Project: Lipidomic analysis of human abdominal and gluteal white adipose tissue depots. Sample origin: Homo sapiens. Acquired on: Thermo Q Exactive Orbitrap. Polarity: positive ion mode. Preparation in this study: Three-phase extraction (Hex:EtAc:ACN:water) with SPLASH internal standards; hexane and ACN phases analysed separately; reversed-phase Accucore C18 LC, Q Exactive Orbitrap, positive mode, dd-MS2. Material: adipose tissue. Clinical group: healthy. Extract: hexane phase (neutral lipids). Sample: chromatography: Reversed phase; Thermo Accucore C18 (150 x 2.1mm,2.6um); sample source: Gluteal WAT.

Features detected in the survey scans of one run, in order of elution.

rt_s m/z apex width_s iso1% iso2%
1071 894.7550 2.2e8 34 63 22
1071 778.6929 5.2e7 29 54 16
1071 886.7464 1.9e6 42 61 -
1074 752.6772 4.0e7 18 49 15
1074 899.7099 2.0e7 31 64 23
1074 915.6838 4.7e6 26 66 -
1074 757.6325 4.5e6 18 48 11
1074 944.8258 1.6e6 31 77 -
1077 830.7239 3.9e7 34 58 -
1077 920.8243 1.1e7 21 58 16
1077 944.7703 9.8e6 26 73 -
1077 783.6482 5.3e6 29 54 16
1077 835.6793 4.1e6 26 65 21
1079 804.7087 6.3e7 26 56 17
1079 726.6615 1.4e7 13 47 14
1079 809.6642 7.5e6 21 55 16
1079 924.7720 3.5e6 26 85 -
1079 731.6176 1.7e6 13 50 -
1082 874.6978 1.3e7 37 41 -
1082 880.7394 2.4e6 29 77 -
1082 884.7342 2.0e6 16 66 -
1084 856.7394 3.3e7 29 58 -
1084 889.6689 5.1e6 34 - -
1084 925.7249 4.5e6 23 65 27
1084 861.6952 4.0e6 13 53 -
1087 892.7967 1.7e7 26 64 63
1087 970.7869 1.9e6 26 78 -
1087 906.7553 1.9e6 44 58 -
1090 918.8119 1.8e7 26 58 -
1090 897.7650 1.2e7 36 32 28
1090 910.7494 1.8e6 16 65 -
1092 832.7322 8.8e6 34 - -
1092 923.7740 6.7e6 36 - -
1095 823.6786 5.1e7 29 53 17
1095 882.7543 1.8e7 16 65 -
1095 839.6523 8.3e6 23 51 19
1095 891.6667 4.1e6 16 - -
1095 862.7477 2.5e6 18 50 -
1097 797.6635 2.8e7 26 51 13
1097 547.4726 6.9e6 26 39 -
1097 813.6379 3.9e6 18 56 21
1097 575.5049 2.5e6 13 45 -
1100 792.7088 8.1e8 29 54 16
1100 932.8297 3.0e6 13 69 26
1103 844.7394 1.3e9 34 59 19
1103 849.6943 3.8e7 34 54 17
1103 865.6665 4.5e6 39 79 -
1103 493.4252 3.1e6 23 31 -
1103 836.7357 3.0e6 16 58 -
1105 818.6606 7.0e6 31 55 -
1105 549.4894 3.0e6 16 33 -
1105 519.4412 2.9e6 31 44 -
1105 766.6206 2.4e6 16 - -
1105 917.6786 2.1e6 18 49 -
1105 827.7095 1.7e6 37 - -
1105 601.5205 1.6e6 16 48 -
1108 818.7243 1.3e9 31 56 17
1108 766.6929 4.3e8 16 52 15
1108 771.6473 1.1e7 18 50 16
1108 521.4571 6.0e6 23 38 -
1108 906.8077 3.1e6 13 68 -
1108 844.8477 2.4e6 37 58 -
1108 787.6231 2.1e6 13 37 -
1110 818.7877 5.6e6 21 62 -
1110 844.8072 4.5e6 34 66 -
1110 870.8254 4.0e6 34 - -
1110 573.4881 3.3e6 21 42 -
1110 766.7500 2.1e6 13 - -
1113 495.4416 3.0e6 16 35 -
1113 545.4573 1.8e6 23 52 -
1116 740.6770 1.1e8 16 51 14
1116 745.6314 3.3e6 16 54 -
1116 870.8687 2.3e6 31 - -
1116 599.5029 2.1e6 18 26 -
1116 467.4100 2.0e6 23 - -
1118 870.7551 1.1e9 37 60 20
1118 875.7097 2.8e7 42 66 -
1118 871.8286 2.7e6 37 - -
1118 944.7659 2.1e6 10 72 -
1121 587.5541 1.6e6 10 40 -
1124 914.7822 2.3e6 16 71 -
1124 896.8893 2.2e6 21 - -
1126 896.7704 1.1e9 21 62 20
1126 901.7251 3.0e7 21 68 22
1126 917.7022 4.3e6 21 76 27
1126 969.7172 2.0e6 16 64 -
1126 926.8105 1.7e6 16 - -
1129 946.7862 3.5e7 18 73 -
1129 908.7710 7.2e6 31 59 -
1129 896.8443 4.0e6 21 69 -
1131 888.7666 3.5e6 16 54 -
1131 756.7004 3.2e6 16 - -
1134 972.8003 4.1e6 21 72 -
1134 853.7313 1.7e6 34 - -
1137 806.7246 2.0e8 24 55 17
1137 868.7396 2.1e7 13 57 -
1137 811.6803 8.4e6 24 50 18
1137 891.6856 4.6e6 47 60 -
1139 920.7705 9.3e7 16 63 -
1139 925.7251 3.5e6 16 62 -
1139 875.7738 1.7e6 42 - -
1142 832.7402 3.2e8 18 57 17
1142 780.7088 1.1e8 16 53 15
1142 837.6948 1.3e7 16 56 16
1142 785.6629 4.5e6 18 53 21
1144 900.7893 1.0e7 18 - -
1144 889.7272 4.9e6 18 63 17
1144 912.7624 3.0e6 16 70 -
1144 904.7389 2.1e6 13 - -
1144 804.7792 2.1e6 10 - -
1147 884.7709 1.1e8 18 60 20
1147 863.7108 9.4e6 23 56 16
1150 858.7556 2.2e8 29 58 19
1150 754.6931 3.1e7 10 51 13
1150 953.7548 3.0e6 10 60 -
1150 759.6499 1.6e6 10 - -
1152 922.7863 4.0e8 16 65 23
1152 948.8015 8.0e7 13 68 27
1152 927.7413 1.4e7 16 65 23
1152 910.7860 1.1e7 18 60 -
1152 934.7868 4.3e6 16 66 -
1152 974.8173 2.3e6 21 57 -
1152 943.7050 2.3e6 47 72 -
1155 919.6952 3.5e6 8 44 -
1158 851.7100 4.9e7 16 60 19
1158 846.8407 1.6e7 29 55 -
1158 846.6887 1.1e7 31 49 -
1158 547.4730 9.1e6 23 34 -
1158 846.8650 5.8e6 16 - -
1158 867.6824 5.8e6 13 58 -
1160 846.7560 2.4e9 29 59 18
1160 575.5042 1.0e7 18 40 -
1160 603.5347 2.1e6 18 - -
1163 825.6949 1.5e7 18 59 17
1165 872.7708 2.1e9 16 61 20
1165 820.7403 1.3e9 31 57 17
1165 873.6597 2.7e6 10 - -
1165 841.6666 1.9e6 37 - -
1168 820.8208 8.4e6 31 56 -
1168 820.6758 6.4e6 16 - -
1168 521.4576 5.2e6 23 46 -
1173 898.6939 9.7e6 26 60 -
1173 549.4884 7.2e6 21 39 -
1173 601.5189 4.6e6 18 48 -
1173 573.4886 4.0e6 26 39 -
1173 898.6672 3.1e6 24 - -
1173 829.7293 3.1e6 29 43 -
1173 495.4410 1.9e6 24 - -
1173 794.7860 1.9e6 11 - -
1173 577.5197 1.9e6 21 51 -
1173 851.7740 1.8e6 13 - -
1176 898.7860 1.3e9 24 63 21
1176 794.7245 4.1e8 18 54 15
1176 903.7417 1.5e7 39 53 -
1176 799.6779 5.2e6 24 50 -
1178 881.7603 1.6e6 21 - -
1184 872.6574 4.8e6 24 56 -
1184 523.4735 4.6e6 16 30 -
1184 599.5047 2.7e6 26 48 -
1186 768.7087 1.2e8 16 55 15
1186 948.8020 2.4e7 18 65 -
1186 855.7413 3.8e6 24 - -
1186 773.6673 1.6e6 18 77 -
1186 974.8213 1.5e6 21 66 -
1189 872.7012 1.0e7 24 73 21
1189 884.7717 8.6e6 26 - -
1191 877.7259 3.1e7 24 60 -
1194 893.7012 3.5e6 26 65 -
1194 806.7211 2.4e6 21 46 -
1194 856.7498 2.3e6 21 - -
1197 922.7859 1.5e8 13 68 -
1197 927.7415 4.1e6 13 57 -
1199 834.7561 6.6e8 16 57 18
1199 886.7862 4.0e8 18 61 20
1199 782.7246 2.6e7 16 56 15
1199 839.7107 1.8e7 16 50 14
1199 891.7409 9.1e6 18 64 26
1199 835.6771 2.5e6 10 - -
1199 855.6869 1.8e6 16 62 -
1202 535.4730 2.5e6 21 - -
1202 780.7069 1.7e6 13 67 -
1205 896.7707 2.4e7 13 65 -
1205 561.4891 1.8e6 18 45 -
1207 860.7715 8.0e8 16 61 19
1207 950.8172 1.3e8 18 67 26
1207 865.7261 2.2e7 16 59 19
1207 936.8026 5.3e6 23 69 -
1207 955.7729 3.5e6 16 72 21
1207 881.6994 2.6e6 13 53 -
1207 563.5043 2.2e6 18 35 -
1210 808.7402 3.3e8 13 56 16
1210 912.8020 4.4e7 18 64 21
1210 929.7565 2.0e7 13 61 24
1210 813.6952 9.7e6 13 59 19
1210 976.8318 5.2e6 16 77 35
1210 924.8788 3.8e6 13 - -
1210 860.8396 3.5e6 16 62 -
1210 945.7322 2.5e6 13 64 68
1212 924.8018 7.0e8 16 64 22
1212 391.2848 1.6e6 50 - -
1215 938.8145 4.8e6 18 57 -
1218 879.7408 4.0e7 13 61 21
1218 895.7157 4.3e6 13 52 -
1220 874.7878 3.0e9 16 61 20
1220 575.5044 1.6e7 16 39 -
1220 603.5360 6.5e6 18 45 12
1220 857.7624 3.4e6 11 - -
1228 900.8019 1.8e9 16 64 21
1228 905.7562 1.1e7 16 60 24
1228 883.7716 2.1e6 13 50 -
1228 921.7261 1.6e6 10 - -
1231 848.7720 1.5e9 16 58 18
1231 900.7284 8.8e6 13 74 -
1231 549.4888 7.6e6 34 39 -
1231 854.7283 6.8e6 16 - -
1231 849.6658 2.2e6 10 - -
1233 848.8569 9.8e6 16 58 -
1233 848.8397 6.5e6 13 57 -
1233 848.8807 2.8e6 34 - -
1241 874.7870 2.5e9 21 60 -
1241 878.7988 2.0e7 21 - -
1241 601.5202 6.5e6 31 38 -
1241 577.5200 6.1e6 31 49 14
1241 822.8604 1.6e6 13 - -
1244 822.7561 8.2e8 18 56 16
1244 879.7410 2.0e7 31 61 20
1244 874.7178 1.9e7 16 - -
1244 874.6730 7.3e6 42 - -
1244 874.6481 3.1e6 34 - -
1246 827.7102 7.0e6 26 60 20
1246 822.8207 2.7e6 21 73 -
1249 856.7750 2.7e6 21 35 -
1249 848.6630 2.6e6 16 55 -
1252 938.8151 2.4e6 29 59 -
1254 952.8328 5.8e7 26 70 22
1254 853.7271 1.3e7 21 57 21
1254 551.5045 4.4e6 16 40 -
1257 888.8020 5.1e8 29 62 21
1257 796.7402 2.8e8 13 54 15
1257 886.7857 1.1e7 18 63 -
1257 523.4729 6.2e6 26 38 -
1257 801.6948 5.3e6 16 60 14
1257 912.8010 5.1e6 26 60 -
1259 834.7550 1.1e7 18 56 -
1262 926.8175 2.7e8 16 65 -
1262 914.8171 8.6e7 21 66 22
1262 950.8171 1.0e7 16 69 -
1262 806.7609 3.3e6 23 65 -
1262 930.8336 3.3e6 16 - -
1262 882.7917 1.9e6 21 37 -
1262 919.7729 1.7e6 21 88 -
1265 862.7871 1.3e9 16 60 19
1265 867.7417 2.9e7 16 60 19
1265 563.5041 6.5e6 18 39 11
1265 931.7728 5.4e6 16 70 25
1265 846.7560 2.8e6 34 70 -
1265 589.5199 2.4e6 23 42 -
1265 883.7154 2.3e6 13 56 -
1265 926.7208 1.7e6 13 63 -
1267 810.7557 6.7e7 16 55 15
1267 860.7711 1.8e7 16 54 -
1267 978.8480 4.6e6 23 70 37
1267 832.7773 3.8e6 21 55 -
1267 935.7286 2.0e6 13 50 -
1270 893.7569 1.1e7 26 65 19
1270 925.8049 5.1e6 13 - -
1270 808.7390 4.6e6 13 62 -
1270 780.7443 2.2e6 18 58 -
1270 815.7108 2.0e6 13 49 -
1270 909.7291 1.5e6 10 - -
1272 836.7715 5.4e8 13 59 18
1272 841.7268 1.7e7 10 54 17
1272 940.8333 1.1e7 16 67 26
1272 537.4886 3.5e6 13 23 -
1272 858.7933 2.2e6 29 59 -
1278 907.7723 3.9e7 16 63 23
1278 923.7502 2.9e6 16 78 -
1280 902.7261 2.1e7 16 76 21
1280 902.7460 2.0e7 16 70 -
1280 902.6989 7.5e6 16 68 -
1280 885.7960 3.8e6 13 - -
1283 902.8188 3.1e9 16 63 21
1283 603.5357 1.8e7 29 42 11
1285 928.8323 1.1e8 16 66 25
1285 902.9118 2.3e7 16 57 -
1285 902.8927 2.1e7 16 48 -
1285 902.9636 4.2e6 16 - -
1293 876.6634 3.2e6 16 59 -
1296 876.8738 1.1e7 26 62 -
1296 876.6885 6.2e6 18 70 -
1296 876.9429 3.5e6 21 58 -
1296 859.7757 3.1e6 16 - -
1299 876.8035 2.8e9 18 60 19
1299 897.7298 2.0e6 39 - -
1304 903.7463 2.3e6 13 - -
1307 577.5201 1.8e7 34 46 11
1307 850.9210 2.1e6 16 65 -
1307 851.6812 1.9e6 16 - -
1309 850.7878 1.5e9 18 59 19
1312 855.7424 2.2e7 26 61 18
1312 858.7919 3.6e6 31 46 -
1314 888.8015 1.9e7 29 62 -
1314 806.7609 1.9e6 18 65 -
1317 916.8332 1.2e8 31 64 23
1317 881.7573 2.1e7 42 67 22
1317 884.8070 5.5e6 13 50 -
1317 575.5044 2.2e6 16 32 -
1320 832.7765 3.9e6 16 - -
1320 940.8327 1.7e6 13 - -
1322 824.7718 4.8e8 16 57 18
1322 551.5044 1.1e7 26 32 7
1325 862.7867 7.2e7 13 59 -
1325 829.7268 1.5e7 16 49 16
1325 834.7926 1.3e7 24 63 18
1325 914.8170 5.1e6 21 68 -
1325 867.7454 1.9e6 16 71 -
1325 825.6938 1.8e6 10 - -
1327 890.8178 8.1e8 16 63 20
1327 954.8487 3.3e7 16 69 -
1327 860.8082 1.4e7 18 58 -
1327 942.8482 5.7e6 31 76 -
1327 910.8228 3.6e6 13 73 -
1327 591.5359 3.4e6 26 59 9
1330 895.7726 2.4e7 16 64 20
1330 890.7462 2.9e6 10 67 -
1330 822.7549 2.8e6 47 61 -
1330 963.7598 2.1e6 16 64 -
1333 838.7873 9.3e7 13 57 17
1333 808.7769 1.4e7 13 55 15
1333 874.7866 1.1e7 42 63 -
1333 848.7715 6.4e6 44 66 -
1333 921.7884 4.0e6 26 59 24
1333 843.7437 3.5e6 13 69 23
1333 911.7490 2.1e6 13 65 35
1333 846.7929 1.8e6 13 84 -
1335 980.8634 2.9e6 37 78 -
1335 872.7706 2.3e6 42 - -
1335 565.5204 1.8e6 29 - -
1338 864.8031 3.4e8 18 61 19
1338 836.7707 1.4e7 16 62 -
1338 869.7582 1.4e7 18 58 17
1338 846.7568 1.9e6 42 - -
1343 930.8497 1.2e9 16 65 23
1343 956.8640 5.4e7 16 62 29
1343 935.8037 3.8e7 16 68 22
1343 951.7774 4.1e6 16 57 24
1343 631.5673 3.8e6 18 40 10
1343 1003.7943 3.4e6 16 77 25
1346 782.7596 2.3e6 13 49 -
1346 961.8228 2.0e6 13 66 -
1348 886.8254 5.0e6 16 61 -
1348 982.8777 3.7e6 18 78 -
1351 912.8366 3.5e6 13 69 -
1351 848.8072 1.6e6 13 64 -
1354 925.7614 5.1e6 21 51 24
1354 977.7789 3.5e6 24 76 29
1356 909.7879 5.2e7 24 65 21
1356 904.7614 1.9e7 16 63 20
1356 904.7418 1.6e7 21 62 23
1356 904.7149 6.1e6 18 54 19
1356 887.8045 2.4e6 11 - -
1359 904.8347 2.3e9 21 62 21
1359 605.5515 1.0e7 29 44 11
1359 603.5360 6.8e6 18 42 -
1364 860.8091 1.1e7 13 75 19
1367 938.8534 1.7e6 19 78 -
1370 878.9343 3.7e6 16 - -
1372 878.8191 1.5e9 19 61 20
1372 577.5202 7.8e6 19 38 -
1372 579.5360 5.2e6 32 42 -
1375 883.7734 4.1e7 24 62 21
1375 899.7461 3.2e6 26 69 28
1375 361.2226 1.7e6 226 - -
1378 834.7919 9.2e6 16 54 -
1378 951.7584 3.4e6 24 65 23
1380 916.8324 1.2e7 16 67 -
1380 912.8378 2.1e6 16 66 -
1383 862.8241 4.0e7 16 62 18
1383 944.8641 1.3e7 37 62 -
1385 867.7799 2.5e6 24 60 14
1385 563.5408 2.4e6 26 36 -
1385 982.8789 2.1e6 18 81 -
1388 852.8034 4.1e8 16 59 18
1388 918.8489 1.5e8 18 65 22
1388 890.8169 3.0e7 16 61 -
1388 857.7581 2.5e7 13 56 17
1388 551.5045 3.3e6 16 39 8
1388 873.7320 1.9e6 16 71 29
1388 925.7487 1.7e6 11 67 -
1388 848.8093 1.5e6 16 68 -
1391 923.8042 1.0e7 18 63 20
1391 888.8386 8.8e6 18 62 -
1391 808.7767 2.3e6 13 54 -
1391 895.7736 2.0e6 16 59 -
1396 958.8806 1.6e8 13 69 24
1396 866.8184 5.8e7 16 59 20
1396 836.8085 3.7e7 13 59 17
1396 871.7739 4.7e6 16 - -
1396 872.7742 4.2e6 40 45 -
1396 846.7565 1.8e6 322 - -
